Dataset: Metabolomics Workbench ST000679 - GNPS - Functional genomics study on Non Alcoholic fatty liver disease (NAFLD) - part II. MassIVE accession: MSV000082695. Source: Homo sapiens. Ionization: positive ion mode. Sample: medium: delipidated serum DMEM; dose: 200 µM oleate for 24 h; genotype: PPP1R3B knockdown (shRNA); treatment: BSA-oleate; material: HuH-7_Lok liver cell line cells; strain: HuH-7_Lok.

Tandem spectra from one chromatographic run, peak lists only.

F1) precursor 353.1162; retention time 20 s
59.0612, 2
87.0243, 1
91.0522, 5
100.0364, 3
114.0338, 8
128.0486, 39
136.0714, 7
143.0599, 1
146.0583, 4
147.0229, 1
160.0373, 63
164.0465, 2
172.0370, 1
174.0526, 56
177.0963, 9
189.0630, 2
191.0792, 1
194.0748, 1
202.0252, 3
217.0569, 12
218.0405, 1
220.0358, 2
263.1130, 18
292.0909, 2
309.1176, 100
335.0969, 8

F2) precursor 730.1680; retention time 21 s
136.0618, 1
159.0565, 1
201.0682, 2
258.1109, 1
280.0915, 1
296.0651, 2
303.1371, 27
303.9807, 2
305.9768, 1
348.0705, 12
352.9138, 1
354.9109, 2
356.9831, 7
358.9790, 6
383.1060, 1
407.9177, 1
409.9886, 3
411.9798, 4
458.9232, 1
460.9188, 1
462.9211, 1
462.9876, 3
464.9843, 5
504.2802, 1
505.2876, 1
513.9242, 1
515.9202, 1
515.9921, 4
517.9911, 7
568.9158, 1
568.9946, 1
570.9952, 2
623.9900, 3
676.9920, 2
713.3720, 1
730.1650, 100

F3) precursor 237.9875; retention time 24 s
107.0863, 1
120.0036, 1
120.0786, 1
121.0788, 1
134.0960, 1
136.9395, 2
137.9411, 1
137.9487, 1
138.9384, 2
139.9410, 2
156.0383, 2
164.0308, 1
176.9898, 5
180.0031, 9
192.0824, 1
193.1511, 1
195.0005, 29
205.9620, 2
219.9820, 1
220.0374, 1
237.9865, 100

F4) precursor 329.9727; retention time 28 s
91.0555, 49
115.0443, 7
145.0521, 7
149.0228, 84
149.9958, 19
163.0630, 9
165.9671, 82
175.1023, 9
193.1214, 13
195.9793, 14
201.0332, 10
201.9339, 12
205.0795, 19
205.0880, 28
211.1364, 10
221.1183, 17
231.9848, 35
239.0677, 9
239.1207, 17
241.0645, 7
247.9542, 39
248.0713, 15
249.1782, 7
259.0845, 17
267.1970, 20
277.1030, 8
277.1869, 13
277.2213, 10
285.0514, 7
295.0995, 26
295.1923, 56
295.2203, 7
312.0617, 12
313.1442, 100
329.9769, 38

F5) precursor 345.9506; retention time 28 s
58.0675, 6
91.0549, 20
98.9841, 11
135.9773, 4
137.0976, 12
149.9926, 8
151.9458, 6
153.0899, 6
165.9653, 100
165.9908, 8
174.9884, 9
181.9623, 35
195.9814, 7
198.9807, 4
203.9404, 4
245.9537, 16
247.9571, 44
250.9973, 6
254.2471, 58
263.9230, 24
263.9472, 16
264.0386, 31
285.9585, 13
286.0240, 12
301.9154, 16
304.9766, 5
305.1603, 11
311.1792, 11
311.2109, 4
328.2253, 7
328.9921, 6
329.0164, 14
329.1504, 11
329.1991, 19

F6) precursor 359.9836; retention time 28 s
104.1084, 20
105.0368, 5
145.0532, 6
151.9490, 6
163.0751, 47
165.9648, 6
166.9535, 8
180.0028, 39
181.1540, 5
191.9932, 5
193.9772, 11
195.9743, 82
195.9989, 7
201.9411, 10
212.8403, 7
214.0064, 11
215.1172, 5
218.9431, 6
222.9859, 6
231.9894, 7
261.1081, 11
261.9271, 100
262.1153, 5
277.9612, 4
277.9783, 9
278.0583, 7
278.0811, 4
300.9398, 4
301.1418, 22
307.1928, 4
315.9609, 6
315.9822, 5
325.1988, 18
325.2417, 9
343.1139, 8
343.1587, 8

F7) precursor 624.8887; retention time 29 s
112.8972, 32
136.9368, 19
176.8666, 32
186.0767, 41
204.0880, 45
218.9431, 44
223.0302, 44
234.9233, 33
264.9789, 19
296.0595, 92
303.9010, 21
369.1076, 30
376.9282, 38
398.9951, 24
425.1298, 57
438.9396, 33
444.9525, 25
526.7610, 18
526.8857, 27
526.9160, 100
542.9705, 37
562.8776, 75
564.8416, 56
588.8559, 38
608.0974, 49
608.1285, 29
624.8910, 58

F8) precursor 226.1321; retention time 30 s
91.0543, 2
124.0106, 1
133.1102, 1
143.1465, 1
143.1579, 3
152.1052, 1
166.0002, 1
167.0319, 3
180.1708, 1
185.0265, 3
208.1380, 3
208.1754, 2
209.1181, 6
209.1623, 2
226.1301, 100

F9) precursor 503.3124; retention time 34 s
72.0823, 24
88.1122, 6
89.1080, 44
501.7001, 1
503.3116, 100

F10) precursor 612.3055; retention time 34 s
196.1711, 1
198.1302, 5
198.1568, 4
198.1662, 1
224.0152, 1
226.0987, 2
226.1267, 3
283.0513, 1
313.2730, 2
333.1271, 1
334.1532, 1
339.2954, 1
355.0763, 1
425.1362, 100
426.1288, 4
427.1296, 3
437.1861, 1
437.2392, 1
438.1930, 1
453.1678, 9
454.1526, 4
454.1792, 4
454.1942, 2
552.1487, 9
577.5112, 5

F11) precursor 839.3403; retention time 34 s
425.1354, 34
453.1666, 100
839.3400, 15

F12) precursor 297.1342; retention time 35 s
59.0620, 1
83.0477, 1
105.0697, 9
107.0838, 3
121.0283, 2
122.0315, 2
129.0523, 1
133.0644, 100
134.0711, 1
135.1141, 2
137.0702, 1
138.9326, 2
147.0682, 3
149.0227, 51
150.0253, 50
151.0760, 4
154.0992, 2
205.0905, 4
205.1020, 1
206.0889, 18
214.9565, 2
222.9882, 3
236.9986, 1
255.1349, 3
279.1202, 13
279.2339, 7
280.1631, 23
297.1384, 75

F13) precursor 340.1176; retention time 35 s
58.0677, 1
59.0522, 1
88.1120, 1
102.0905, 2
104.1025, 1
111.1147, 1
114.9606, 1
121.0935, 1
149.0294, 1
176.0035, 1
192.0221, 1
210.2222, 2
219.1718, 11
227.0919, 1
232.0951, 1
239.1426, 1
249.0920, 2
277.2118, 2
279.9543, 3
280.9572, 2
287.1909, 1
287.2041, 1
293.1182, 2
299.0807, 2
302.2676, 1
302.2814, 6
304.2840, 2
305.1056, 2
305.1266, 3
305.2038, 9
323.0674, 1
323.1293, 4
323.1967, 1
323.2315, 5
323.2585, 1
340.1157, 100

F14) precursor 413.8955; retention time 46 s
59.0662, 8
88.1144, 94
89.1118, 3
102.1273, 10
105.0711, 14
119.0876, 42
133.0595, 38
133.0733, 47
134.0693, 35
174.1563, 18
247.2039, 16
263.1340, 11
267.1259, 22
279.1225, 62
280.1216, 51
285.1359, 23
301.1512, 29
313.1126, 32
313.1259, 44
331.9142, 18
353.9143, 25
353.9688, 19
354.9493, 19
369.1858, 65
396.2964, 7
397.1994, 100
397.2993, 20

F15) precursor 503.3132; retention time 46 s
72.0826, 17
88.1130, 10
89.1086, 35
119.0863, 1
415.2145, 1
416.2155, 1
437.1929, 1
503.3127, 100

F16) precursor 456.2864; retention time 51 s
59.0633, 6
88.1126, 39
439.3272, 5
456.2818, 100

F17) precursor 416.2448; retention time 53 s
69.0355, 1
83.0505, 1
91.0550, 2
107.0853, 3
108.0890, 2
117.0695, 2
119.0858, 100
120.0891, 56
129.0546, 1
133.0639, 5
134.0681, 3
135.0801, 13
136.0833, 8
147.0664, 1
175.0154, 1
227.0454, 3
281.1399, 4
282.1417, 7
283.1060, 1
287.0694, 7
295.1206, 1
296.1216, 2
343.1296, 48
398.2024, 2
399.1947, 55

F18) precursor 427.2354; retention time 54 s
59.0617, 26
88.1136, 1
119.0861, 1
177.0318, 1
231.0433, 1
262.9794, 1
298.0540, 1
344.9920, 1
366.9300, 1
409.3289, 1
410.3199, 3
427.2362, 100

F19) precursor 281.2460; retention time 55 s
57.0378, 2
57.0758, 1
65.0379, 2
69.0359, 2
91.0559, 2
95.0866, 2
98.9747, 2
105.0697, 5
107.0868, 3
119.0862, 2
121.0282, 5
122.0332, 4
123.0356, 2
123.1147, 1
127.0863, 1
129.0536, 2
133.0647, 21
133.1034, 1
135.0799, 6
149.0235, 60
150.0259, 80
151.0285, 100
151.0751, 2
175.1417, 2
180.0784, 2
198.0832, 2
198.1198, 1
205.0870, 6
206.0876, 8
207.0921, 18
235.2369, 1
239.1037, 1
239.1469, 2
263.2094, 1
263.2437, 2
281.2426, 7

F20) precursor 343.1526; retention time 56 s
59.0621, 8
83.0503, 8
98.0585, 3
105.0346, 19
129.0659, 6
153.0601, 3
163.0742, 100
176.0970, 30
186.0911, 4
204.0969, 9
221.1205, 12
227.0424, 5
234.0715, 10
239.1419, 4
239.1670, 3
240.2531, 5
240.9843, 3
241.9818, 11
246.1227, 16
252.0695, 14
261.1183, 29
263.1455, 35
283.0007, 4
283.0090, 7
283.1634, 3
285.2239, 6
287.0698, 9
301.1362, 15
301.1779, 3
302.1460, 91
325.2176, 3
326.1695, 6
326.1970, 5
326.2709, 8
326.2862, 5
343.1573, 54

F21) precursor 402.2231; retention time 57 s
59.0625, 2
105.0698, 2
133.0647, 100
171.1159, 4
189.1234, 1
235.1325, 4
236.2404, 1
251.1255, 95
321.1963, 1
328.3001, 2
364.2743, 3
366.2774, 3
367.1927, 3
385.2003, 32

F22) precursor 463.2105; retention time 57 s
59.0628, 14
184.0718, 3
245.1619, 1
258.1845, 1
279.1661, 1
301.1496, 1
305.2195, 1
335.1321, 1
341.9960, 1
342.0241, 1
342.9843, 1
359.2057, 1
380.9327, 1
380.9609, 1
381.1113, 2
381.1348, 2
402.9809, 1
403.0086, 1
403.2098, 1
403.2226, 1
421.1748, 2
422.1531, 1
422.1800, 3
428.2407, 1
430.0860, 1
445.2877, 1
446.1367, 2
463.2109, 100

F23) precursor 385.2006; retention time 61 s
57.0703, 3
59.0630, 23
59.0873, 3
88.1108, 7
111.0737, 4
119.0866, 4
133.0644, 100
134.0212, 1
179.1068, 2
184.0679, 7
213.1620, 2
235.1313, 9
235.1427, 4
251.1254, 57
251.1411, 8
265.1878, 2
301.1374, 2
302.9637, 9
303.1413, 9
317.1084, 23
322.8965, 7
324.9923, 7
325.1729, 7
367.2797, 12
367.3026, 2

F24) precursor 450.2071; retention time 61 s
59.0636, 7
88.1133, 7
117.0088, 3
119.0852, 76
133.0597, 2
135.0798, 9
299.1079, 6
307.9440, 7
310.2816, 4
329.2003, 4
397.2994, 13
397.3115, 4
405.1580, 9
415.3091, 13
433.1712, 100
433.1918, 48
433.2397, 4
433.3323, 18
450.2055, 67

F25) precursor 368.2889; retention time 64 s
58.0656, 1
88.1107, 3
89.1161, 2
90.1175, 1
91.0554, 2
102.1267, 2
193.0624, 3
230.1943, 1
231.0731, 1
233.0528, 1
233.1708, 1
235.0734, 1
238.2546, 7
240.2732, 1
249.1837, 1
259.0706, 1
264.1352, 1
274.2740, 12
276.2185, 1
276.2331, 1
277.0881, 6
323.3330, 1
330.3170, 21
332.3141, 2
333.2742, 1
350.2880, 1
350.3110, 1
351.1578, 6
351.2052, 1
351.2203, 1
368.2881, 100

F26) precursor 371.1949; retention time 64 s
59.0622, 57
59.0822, 1
88.1143, 1
101.0607, 1
111.0412, 1
127.1089, 1
129.0515, 5
129.0632, 3
137.1310, 1
145.0981, 4
157.1051, 7
175.0115, 2
185.1283, 5
203.1387, 2
221.1611, 2
231.0769, 2
259.1969, 2
266.9596, 2
268.2613, 30
268.2877, 1
268.9781, 3
274.2755, 2
275.2745, 3
280.1149, 2
281.2440, 2
289.1517, 5
293.1805, 3
311.1948, 2
315.1357, 20
353.1367, 2
353.2096, 1
354.1824, 4
354.3086, 1
371.1954, 100

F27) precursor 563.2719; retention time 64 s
59.0614, 5
268.1774, 1
285.1750, 2
416.0947, 3
503.2324, 2
561.4965, 2
563.2645, 100

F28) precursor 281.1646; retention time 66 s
57.0712, 4
58.0716, 1
67.0526, 2
84.0791, 2
93.0325, 2
95.0872, 1
98.9741, 1
109.0992, 1
111.1134, 2
119.0844, 2
121.0286, 2
122.0338, 3
123.0337, 5
127.0867, 3
133.0646, 2
135.1159, 1
149.0220, 58
150.0266, 76
151.0286, 100
158.9991, 1
159.0322, 1
161.1304, 1
169.0751, 1
193.1637, 1
198.0909, 3
205.0915, 7
206.0945, 5
207.0888, 21
221.1269, 2
224.1000, 1
225.1011, 1
239.1049, 2
239.1495, 1
245.2244, 4
263.2435, 9
281.1617, 48

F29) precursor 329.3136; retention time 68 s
57.0717, 3
57.0772, 1
59.0665, 5
71.0884, 2
80.9756, 4
91.0585, 2
95.0881, 2
98.9839, 27
118.9182, 1
123.0397, 3
123.1176, 3
135.1110, 1
139.1108, 3
144.0594, 1
149.0190, 8
174.9828, 2
174.9926, 12
176.9879, 10
209.0961, 7
211.1915, 2
247.0036, 11
250.9859, 3
251.0071, 4
252.9994, 6
256.1675, 6
268.2617, 100
268.9278, 4
294.2421, 7
311.1485, 1
311.1821, 4
312.1513, 2
312.2281, 2
312.2523, 3
313.1404, 6
313.1584, 1
329.3135, 70

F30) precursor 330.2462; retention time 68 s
65.0392, 2
69.0749, 2
81.0713, 1
83.0875, 3
88.1134, 1
91.0548, 64
95.0844, 1
109.1044, 2
121.0284, 2
133.0992, 2
135.1142, 2
149.0224, 100
165.1323, 1
205.0851, 44
235.1994, 1
238.2583, 7
239.0693, 8
239.1308, 2
241.2002, 3
257.2526, 3
268.2646, 1
269.2645, 7
270.0028, 2
271.1451, 2
277.2520, 2
281.2469, 1
289.1535, 13
295.2258, 5
295.2582, 4
312.1549, 2
313.1448, 86
313.1952, 2
313.2239, 6
313.2593, 2
313.2763, 5
330.2483, 34

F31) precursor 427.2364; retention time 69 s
59.0624, 14
88.1162, 1
121.0649, 2
122.0234, 1
235.0181, 2
273.0600, 1
298.0543, 3
306.9478, 1
315.1785, 4
329.1208, 3
344.9857, 6
348.9832, 2
385.1803, 5
427.2373, 100

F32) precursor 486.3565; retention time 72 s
88.1121, 31
89.1125, 2
102.1246, 1
132.1300, 1
397.1966, 1
399.2367, 3
399.2583, 2
451.2621, 1
469.1848, 4
469.3667, 1
486.3545, 100

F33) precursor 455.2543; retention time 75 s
59.0621, 35
134.0907, 1
156.1017, 2
177.1422, 1
335.1372, 1
373.2342, 3
395.1660, 1
413.2764, 1
414.2723, 5
438.3490, 3
438.3694, 3
455.2544, 100

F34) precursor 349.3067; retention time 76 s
59.0632, 58
71.0641, 3
113.0535, 3
136.0668, 9
137.0669, 3
184.0699, 1
203.9617, 2
296.9186, 3
314.2770, 6
314.9291, 5
331.2198, 3
331.9562, 2
332.1689, 8
349.3040, 100

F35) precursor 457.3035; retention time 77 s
59.0622, 14
60.0691, 3
88.1158, 9
119.0892, 2
133.0977, 4
135.0772, 3
159.1122, 2
161.1322, 7
180.9808, 3
198.9854, 4
337.2093, 6
349.2970, 1
397.2082, 4
397.2574, 1
439.2826, 2
440.2623, 2
440.3497, 1
457.3073, 100

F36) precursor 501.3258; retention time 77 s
59.0642, 2
81.0436, 1
122.0710, 23
126.0395, 3
380.2589, 32
419.1501, 1
440.9378, 1
441.2570, 1
499.7384, 1
501.3233, 100

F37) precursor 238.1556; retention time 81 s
83.0506, 1
84.0790, 14
98.9744, 5
109.0416, 2
111.0857, 3
112.0522, 2
133.0972, 5
136.9331, 3
137.0322, 5
137.0718, 6
139.0852, 3
154.0619, 4
154.0873, 3
154.1066, 8
155.0392, 4
155.0823, 5
155.1095, 1
159.9972, 4
195.1079, 2
196.1034, 7
196.1496, 9
196.9566, 6
203.1389, 6
221.1268, 14
221.1493, 22
221.1734, 5
238.1557, 100

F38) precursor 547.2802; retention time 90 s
59.0626, 6
119.0852, 7
124.9993, 3
133.0843, 3
177.1128, 3
184.0722, 100
185.0752, 23
291.2287, 4
292.2374, 7
336.2635, 3
383.1418, 5
403.2351, 3
404.2452, 7
529.3297, 3
529.3590, 12
530.3759, 50
545.6353, 3
547.2769, 79

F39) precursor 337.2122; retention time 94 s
59.0626, 100
201.0468, 1
214.9462, 1
216.9523, 1
236.1387, 1
279.0914, 7
320.2868, 2
337.2130, 45

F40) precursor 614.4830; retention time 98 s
71.0879, 1
89.0658, 1
133.0848, 3
141.1689, 1
177.1097, 2
229.2120, 2
252.2605, 1
265.2513, 1
273.2350, 1
273.2469, 1
282.2790, 21
283.3047, 1
284.2922, 3
284.9904, 1
300.2869, 17
301.1413, 5
302.1390, 1
302.1610, 1
302.3144, 1
335.1147, 2
335.1332, 5
336.1252, 4
336.1428, 1
336.2197, 4
415.2315, 1
415.2464, 1
463.3688, 4
492.2385, 2
502.3427, 6
510.2574, 1
554.1844, 1
554.4420, 1
597.4126, 2
597.4609, 8
597.4868, 1
614.4788, 100
